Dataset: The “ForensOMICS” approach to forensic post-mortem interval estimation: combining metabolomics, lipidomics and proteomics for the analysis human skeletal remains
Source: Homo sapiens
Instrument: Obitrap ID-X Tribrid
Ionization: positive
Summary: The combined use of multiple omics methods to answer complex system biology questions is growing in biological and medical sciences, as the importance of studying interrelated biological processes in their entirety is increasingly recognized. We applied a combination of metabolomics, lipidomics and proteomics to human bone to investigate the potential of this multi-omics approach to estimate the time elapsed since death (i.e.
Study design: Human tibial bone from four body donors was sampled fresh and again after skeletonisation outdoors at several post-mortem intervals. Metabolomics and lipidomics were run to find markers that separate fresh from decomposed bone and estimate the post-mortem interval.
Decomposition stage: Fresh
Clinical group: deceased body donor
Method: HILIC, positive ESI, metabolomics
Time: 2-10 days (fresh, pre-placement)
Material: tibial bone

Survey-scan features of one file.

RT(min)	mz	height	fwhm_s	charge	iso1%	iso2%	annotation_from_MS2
1.82	614.4815	3.9e6	3	1	25	5
1.82	395.3623	3.5e6	5	1	25	7
1.82	965.7144	3.2e6	8	-	-	-
1.82	658.5080	2.3e6	5	1	46	-
1.82	600.4662	1.7e6	5	1	41	-
1.82	644.4922	1.3e6	4	1	40	-
1.82	702.5339	1.2e6	7	1	30	-
1.82	453.4154	1.1e6	3	1	33	-
1.82	295.2257	1.0e6	6	-	-	-	C18H31O3+
1.82	688.5185	8.2e5	6	1	45	-
1.82	628.4975	7.6e5	5	-	-	-
1.82	335.2185	7.5e5	5	1	19	-
1.82	460.8469	7.3e5	3	-	-	-
1.82	470.3630	6.1e5	8	2	47	-
1.82	716.5497	5.8e5	3	1	32	-
1.82	716.4344	5.5e5	5	-	-	-
1.82	330.2627	5.1e5	6	1	24	-	C18H36NO4+
1.82	746.5235	5.0e5	5	2	67	-
1.82	532.3828	4.8e5	5	1	36	-
1.82	760.5755	4.7e5	5	-	-	-
1.82	848.5129	4.6e5	2	-	-	-
1.82	760.4605	4.3e5	3	1	46	-
1.82	576.4090	4.2e5	3	-	-	-
1.82	804.6016	3.8e5	6	-	-	-
1.82	688.4828	3.7e5	6	2	107	-
1.82	634.4495	3.6e5	3	-	-	-
1.82	672.4875	3.5e5	6	-	-	-
1.82	716.5128	3.4e5	3	-	-	-
1.83	475.3637	4.5e5	6	2	32	-
1.84	496.8750	7.7e5	9	2	68	-
1.84	790.5486	3.9e5	5	2	65	-
1.86	344.2249	4.7e5	6	-	-	-
1.87	681.4921	1.0e7	6	-	-	-
1.87	474.8620	9.4e5	7	-	-	-
1.87	506.8926	8.7e5	7	-	-	-
1.87	228.1949	8.0e5	5	1	17	-
1.88	505.3884	2.2e7	8	1	18	-
1.88	469.3596	4.3e6	7	2	52	-
1.88	541.4023	4.6e5	5	-	-	-
1.88	301.2151	4.6e5	10	-	-	-	C20H29O2+
1.89	527.4009	2.5e7	9	2	58	-
1.89	703.5052	1.0e7	5	2	69	-
1.89	964.7111	5.8e6	8	-	-	-
1.89	966.7171	9.7e5	8	1	24	-
1.89	746.5598	6.8e5	7	-	-	-
1.89	518.8878	6.5e5	8	2	63	-
1.90	549.4140	3.1e7	9	2	59	-
1.90	491.3727	9.7e6	9	2	57	-
1.90	725.5184	7.8e6	5	2	81	-
1.90	747.5314	6.8e6	5	2	77	-
1.90	667.4767	5.7e6	5	2	71	-
1.90	689.4895	5.4e6	5	2	70	-
1.90	770.5472	2.3e6	6	-	-	-
1.90	437.3727	8.4e5	5	-	-	-
1.90	482.8590	5.9e5	5	-	-	-
1.90	790.5859	4.6e5	6	-	-	-
1.91	533.7158	1.0e6	5	3	120	-
1.91	540.9009	7.5e5	9	1	25	-
1.91	562.9135	6.6e5	3	1	32	-
1.92	771.0487	8.8e5	4	-	-	-
1.93	593.4400	6.7e7	4	2	67	-
1.93	571.4268	5.2e7	4	2	65	-
1.93	535.3985	2.7e7	5	2	61	-
1.93	513.3854	1.8e7	6	2	60	-
1.93	769.5444	6.3e6	4	2	74	-
1.93	711.5028	5.2e6	4	2	70	-
1.93	791.5573	4.8e6	4	2	90	-
1.93	733.5159	4.5e6	4	2	80	-
1.93	813.5703	3.4e6	3	2	91	-
1.93	755.5288	3.3e6	4	2	94	-
1.93	777.5417	2.2e6	4	-	-	-
1.93	548.3916	2.0e6	4	3	107	-
1.93	835.5831	1.8e6	4	2	120	-
1.93	749.0356	1.2e6	5	-	-	-
1.93	578.4114	8.0e5	6	-	-	-
1.93	858.5998	6.0e5	3	-	-	-
1.93	499.3702	5.7e5	6	1	26	-
1.93	504.8727	3.8e5	9	-	-	-
1.93	607.9584	3.6e5	2	-	-	-
1.93	629.9707	3.6e5	3	-	-	-
1.94	857.5959	1.2e6	4	2	81	-
1.94	584.9271	8.1e5	4	2	36	-
1.94	526.8860	4.8e5	3	-	-	-
1.95	606.9395	6.7e5	4	-	-	-
1.96	615.4530	6.3e7	4	2	67	-
1.96	579.4243	3.0e7	4	2	69	-
1.96	557.4112	2.7e7	4	2	63	-
1.96	563.0666	1.9e6	4	3	89	-
1.96	778.0435	1.8e6	3	-	-	-
1.96	539.0478	1.5e6	3	3	51	-
1.96	577.7420	1.4e6	5	3	105	-
1.96	799.5546	1.2e6	4	2	61	-
1.96	821.5679	8.2e5	3	2	114	-
1.96	607.0929	7.2e5	6	3	92	-
1.96	592.9249	6.0e5	4	-	-	-
1.96	564.0700	5.0e5	4	-	-	-
1.96	309.2260	4.4e5	3	-	-	-
1.96	651.9825	3.5e5	3	-	-	-
1.96	637.4660	6.2e7	4	2	74	-
1.96	592.4174	9.3e5	6	3	103	-
1.96	524.3726	7.3e5	4	3	103	-
1.96	553.7234	6.7e5	4	3	131	-
1.96	521.3827	6.2e5	3	2	82	-
1.96	568.3980	5.8e5	4	-	-	-
1.96	879.6088	5.4e5	5	2	126	-
1.96	543.3959	5.3e5	4	2	84	-
1.96	843.5804	4.0e5	4	2	88	-
1.97	601.4374	2.6e7	4	2	68	-
1.97	621.7675	6.3e5	3	3	80	-
1.97	628.9522	4.8e5	4	-	-	-
1.98	173.4605	1.7e6	6	-	-	-
1.98	650.9649	7.0e5	3	-	-	-
1.98	614.9377	4.4e5	4	-	-	-
1.98	583.0741	3.9e5	5	3	100	-
1.99	659.4790	5.2e7	4	2	73	-
1.99	672.9786	8.4e5	4	-	-	-
2.00	681.4917	7.2e7	3	2	77	-
2.00	645.4635	4.0e7	4	2	68	-
2.00	623.4501	3.6e7	4	2	68	-
2.00	251.1844	1.2e6	5	1	12	-
2.00	717.5176	4.8e5	5	-	-	-
2.00	565.4084	4.8e5	6	2	77	-
2.00	637.1121	4.2e5	2	-	-	-
2.00	865.5934	4.1e5	6	-	-	-
2.00	902.1225	3.7e5	6	-	-	-
2.00	636.4438	3.7e5	4	2	107	-
2.01	703.5050	5.8e7	5	2	77	-
2.01	587.4219	7.3e5	4	2	74	-
2.01	326.3770	6.6e5	4	-	-	-
2.01	694.9917	4.2e5	4	-	-	-
2.02	658.9635	5.8e5	3	-	-	-
2.03	609.4349	6.2e5	5	2	81	-
2.04	725.5182	5.3e7	4	2	80	-
2.04	667.4766	3.1e7	5	2	75	-
2.04	680.9793	4.1e5	3	-	-	-
2.04	717.0055	3.6e5	4	-	-	-
2.05	747.5311	4.6e7	4	2	87	-
2.05	689.4895	3.4e7	4	2	75	-
2.05	631.4482	6.7e5	3	2	96	-
2.06	711.5026	3.4e7	4	2	79	-
2.06	519.0406	4.3e6	3	3	83	-
2.06	173.4623	2.7e6	4	-	-	-
2.06	513.3649	7.8e5	2	-	-	-
2.06	653.4614	6.0e5	5	2	104	-
2.06	739.0184	5.5e5	3	-	-	-
2.06	718.0084	5.0e5	2	2	96	-
2.06	636.7775	4.5e5	9	-	-	-
2.06	146.9799	3.8e5	3	-	-	-
2.07	769.5439	5.1e7	4	2	84	-
2.09	791.5569	3.2e7	4	2	85	-
2.09	733.5156	3.0e7	4	2	74	-
2.09	533.7160	1.4e7	4	3	88	-
2.09	226.1792	2.9e6	3	1	19	-	C13H24NO2+
2.09	509.6968	1.6e6	2	3	88	-
2.09	675.4736	9.7e5	4	2	52	-
2.09	542.7163	8.2e5	5	3	97	-
2.09	244.1898	7.9e5	3	-	-	-
2.09	528.0394	6.8e5	5	3	81	-
2.09	747.0170	4.2e5	2	-	-	-
2.09	827.5852	4.0e5	2	2	56	-
2.09	761.0290	3.9e5	4	-	-	-
2.10	755.5285	2.9e7	4	2	83	-
2.10	813.5700	2.8e7	4	2	89	-
2.10	548.3914	2.1e7	4	3	79	-
2.10	697.4868	8.3e5	3	2	82	-
2.11	777.5415	1.8e7	4	2	80	-
2.11	563.0666	1.8e7	3	3	86	-
2.11	835.5831	1.7e7	5	2	84	-
2.11	719.5008	6.5e5	5	2	85	-
2.12	524.3725	7.5e6	4	3	77	-
2.12	557.3916	7.8e5	2	3	68	-
2.12	572.0662	6.9e5	3	3	66	-
2.12	518.6967	4.7e5	3	-	-	-
2.12	543.3854	4.6e5	4	-	-	-
2.13	577.7421	1.7e7	5	3	105	-
2.13	539.0480	9.9e6	4	3	86	-
2.14	857.5962	1.7e7	4	2	93	-
2.14	592.4176	1.6e7	4	3	96	-
2.14	799.5548	1.6e7	4	2	84	-
2.14	821.5679	1.4e7	3	2	80	-
2.14	879.6095	1.3e7	3	2	102	-
2.14	553.7233	1.1e7	4	3	94	-
2.14	587.0784	1.0e6	2	-	-	-
2.14	741.5131	1.0e6	3	2	48	-
2.14	764.0286	6.7e5	3	-	-	-
2.14	533.3725	6.4e5	3	-	-	-
2.14	586.7415	5.4e5	3	-	-	-
2.14	548.0496	4.3e5	3	-	-	-
2.14	763.5263	4.3e5	4	1	23	-
2.14	372.2741	7.0e5	3	1	13	-	C20H38NO5+
2.15	607.0931	1.3e7	4	3	86	-
2.15	568.3985	1.1e7	3	3	84	-
2.15	843.5808	8.9e6	4	2	96	-
2.15	901.6224	8.6e6	5	2	105	-
2.15	173.4627	6.5e5	4	-	-	-
2.15	377.2296	6.3e5	4	1	24	-
2.15	212.1638	4.0e5	3	-	-	-
2.15	319.2257	3.7e5	5	1	28	-
2.15	785.5393	3.5e5	3	2	107	-
2.16	583.0738	6.4e6	4	3	91	-
